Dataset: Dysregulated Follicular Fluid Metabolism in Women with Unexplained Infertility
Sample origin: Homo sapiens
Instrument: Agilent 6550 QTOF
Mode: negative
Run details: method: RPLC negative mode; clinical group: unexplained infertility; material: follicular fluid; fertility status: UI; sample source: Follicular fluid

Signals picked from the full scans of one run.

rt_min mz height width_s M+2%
12.61 738.5232 1.1e3 33 -
12.62 705.0005 2.5e3 81 -
12.62 819.5342 2.3e3 199 -
12.62 929.0102 1.4e3 43 -
12.67 819.6048 2.4e3 36 -
12.67 670.9974 2.4e3 134 -
12.67 763.0051 2.3e3 279 -
12.67 853.6494 2.1e3 67 -
12.67 859.6691 2.1e3 66 -
12.67 883.0081 1.8e3 129 -
12.67 925.0108 1.7e3 172 -
12.71 893.5877 2.0e3 67 90
12.71 867.0092 1.9e3 83 -
12.71 508.3304 1.4e3 169 -
12.71 172.9978 1.2e3 73 -
12.74 288.9921 2.5e3 42 -
12.74 713.0025 2.4e3 186 -
12.74 800.6579 2.1e3 61 -
12.74 863.6507 2.0e3 59 -
12.74 799.0048 2.0e3 47 -
12.74 739.5232 1.2e3 85 -
12.77 771.0016 2.1e3 66 -
12.77 885.0102 1.9e3 151 -
12.77 842.5269 1.4e3 221 -
12.77 911.6058 1.4e3 55 -
12.77 294.1757 1.2e3 35 -
12.81 238.9921 2.2e3 61 -
12.81 863.0095 2.0e3 284 -
12.81 771.0101 2.0e3 27 -
12.81 855.0093 1.8e3 294 -
12.81 891.0088 1.8e3 98 -
12.81 188.9941 1.7e3 35 -
12.81 169.0058 1.3e3 17 -
12.81 110.9723 1.0e3 14 -
12.81 742.5254 9.2e2 21 -
12.86 474.2709 1.2e3 20 -
12.86 144.9886 1.1e3 27 -
12.90 707.0038 2.4e3 293 -
12.90 791.0066 2.1e3 202 -
12.90 835.0107 2.1e3 194 -
12.90 803.0085 2.1e3 291 -
12.90 785.0081 2.0e3 289 -
12.90 993.0101 1.5e3 74 -
12.90 989.0037 1.4e3 13 -
12.90 481.2941 1.0e3 15 -
12.90 560.3206 1.0e3 58 -
12.94 709.0042 2.5e3 295 -
12.94 910.6052 2.5e3 60 -
12.94 797.0086 2.1e3 290 -
12.94 827.0082 2.1e3 289 -
12.94 788.9957 1.9e3 17 -
12.94 379.0720 1.4e3 49 -
12.94 796.5332 1.4e3 225 -
12.94 939.0122 1.4e3 15 -
12.94 963.5426 1.3e3 63 -
12.96 234.9920 2.1e3 75 -
12.96 861.0097 2.0e3 108 -
12.96 887.0106 1.8e3 292 -
12.96 933.0141 1.8e3 266 -
13.00 807.0076 2.1e3 257 -
13.00 819.0056 2.1e3 77 -
13.00 841.0041 1.8e3 75 -
13.00 945.0045 1.6e3 70 -
13.00 191.0127 1.3e3 51 -
13.00 508.8759 1.2e3 14 -
13.03 717.0031 2.3e3 156 -
13.03 829.0101 2.0e3 205 -
13.03 840.5198 1.5e3 231 -
13.03 852.4894 1.3e3 97 -
13.07 757.0067 2.4e3 262 -
13.07 134.8890 1.6e3 25 -
13.07 481.2981 1.0e3 35 -
13.11 941.0105 1.7e3 134 -
13.11 971.0148 1.6e3 138 -
13.11 973.0143 1.4e3 145 -
13.11 184.9999 1.4e3 26 -
13.13 340.1944 1.3e3 34 -
13.14 190.9893 2.3e3 18 -
13.14 837.0047 2.0e3 176 -
13.14 939.0003 1.8e3 18 -
13.14 184.9828 1.7e3 39 -
13.14 923.0086 1.6e3 85 -
13.14 997.0139 1.5e3 121 -
13.16 337.1969 1.1e3 34 -
13.16 578.7952 1.1e3 44 -
13.16 506.8806 1.0e3 16 -
13.20 821.0067 2.1e3 159 -
13.20 931.0141 1.7e3 146 -
13.20 738.5246 9.1e2 33 -
13.23 737.0042 2.5e3 278 -
13.23 222.9916 2.4e3 24 -
13.23 795.5250 1.9e3 244 -
13.23 168.9946 1.5e3 38 -
13.23 510.8780 1.1e3 33 -
13.23 878.5003 1.0e3 31 -
13.23 153.8648 1.0e3 12 -
13.23 326.0127 9.5e2 16 -
13.27 729.0028 2.4e3 97 -
13.27 993.0184 1.6e3 65 -
13.29 747.0052 2.3e3 170 -
13.29 198.9900 2.1e3 85 -
13.29 805.0122 1.9e3 17 -
13.29 800.6632 1.1e3 8 -
13.33 851.0093 2.1e3 291 -
13.33 817.5227 1.8e3 237 -
13.33 668.0334 9.4e2 18 -
13.33 560.3219 9.4e2 26 -
13.37 881.0101 1.8e3 150 -
13.37 973.0223 1.5e3 21 -
13.37 983.0153 1.4e3 64 -
13.37 852.4836 1.1e3 16 -
13.37 560.3160 8.9e2 16 -
13.41 755.0039 2.3e3 178 -
13.41 229.8773 1.2e3 56 -
13.44 905.0172 1.8e3 49 -
13.44 184.9896 1.3e3 16 -
13.46 417.0628 1.9e3 44 -
13.46 846.6249 9.7e2 15 -
13.50 112.9827 1.4e3 176 -
13.50 379.0754 1.4e3 18 -
13.54 879.0153 1.6e3 35 -
13.59 208.9985 1.9e3 18 -
13.59 165.0130 8.7e2 24 -
13.62 234.9947 2.1e3 40 -
13.62 337.1956 1.2e3 30 -
13.63 793.0054 2.2e3 156 -
13.65 191.0127 1.2e3 10 -
13.67 417.0596 2.0e3 10 -
13.75 162.0155 1.2e3 64 -
13.82 848.6194 2.1e3 9 -
13.82 823.6218 1.0e3 26 -
13.84 152.8736 1.4e3 42 -
13.84 169.0065 1.4e3 11 -
13.85 208.9862 2.3e3 17 -
13.85 169.0035 1.6e3 10 -
13.87 322.7320 9.7e2 13 -
13.87 115.9185 9.6e2 12 -
13.92 848.6096 1.6e3 17 -
13.92 184.9983 1.1e3 20 -
13.96 709.0107 2.2e3 12 -
13.96 206.9912 2.2e3 42 -
13.98 875.0109 2.0e3 79 -
14.00 208.9998 1.9e3 12 -
14.00 260.7777 1.6e3 20 -
14.00 223.0165 1.3e3 21 -
14.00 474.2772 1.2e3 114 -
14.00 369.1213 1.1e3 10 -
14.01 234.9913 2.0e3 25 -
14.01 172.9986 1.2e3 36 -
14.03 725.0088 2.2e3 8 -
14.03 817.0096 2.0e3 138 -
14.03 779.0104 1.8e3 16 -
14.05 789.0068 2.1e3 174 -
14.05 168.9889 1.9e3 15 -
14.05 152.8761 1.5e3 13 -
14.06 721.0032 2.3e3 173 -
14.10 234.9932 2.3e3 10 -
14.10 845.0007 1.8e3 21 -
14.10 841.5257 8.0e2 11 -
14.15 210.8373 1.1e3 18 -
14.15 208.8406 8.6e2 20 -
14.17 848.6370 1.5e3 61 -
14.20 813.0057 2.0e3 157 -
14.20 353.1928 1.8e3 167 -
14.20 193.0815 1.6e3 172 -
14.20 878.5028 1.0e3 26 -
14.23 775.0065 2.4e3 295 -
14.23 141.8871 1.2e3 65 -
14.23 327.1744 9.3e2 12 -
14.25 267.1427 1.1e3 10 -
14.25 369.1202 1.0e3 39 -
14.25 326.0211 9.6e2 15 -
14.29 198.9905 2.4e3 47 -
14.29 993.0074 1.4e3 14 -
14.34 905.0106 2.0e3 256 -
14.34 206.9906 1.9e3 19 -
14.34 234.9911 1.7e3 13 -
14.34 229.8781 1.1e3 10 -
14.35 397.2189 1.0e3 44 -
14.37 260.7751 1.7e3 35 -
14.37 379.0744 1.6e3 100 -
14.37 546.8339 9.7e2 13 -
14.37 560.3216 7.8e2 17 -
14.39 152.8752 1.8e3 33 -
14.39 223.0164 1.3e3 16 -
14.40 953.0143 1.8e3 259 -
14.40 937.0120 1.7e3 218 -
14.40 510.8776 1.1e3 41 -
14.42 809.0078 2.1e3 263 -
14.42 266.7950 2.0e3 72 -
14.42 923.0138 1.9e3 188 -
14.42 975.0096 1.4e3 6 -
14.42 848.5714 1.0e3 87 -
14.44 771.0063 2.2e3 155 -
14.44 951.0127 1.6e3 198 -
14.44 169.0051 1.4e3 25 -
14.48 323.1002 1.2e3 15 -
14.52 795.0029 2.1e3 140 -
14.52 717.0068 2.1e3 12 -
14.52 879.0128 1.8e3 200 -
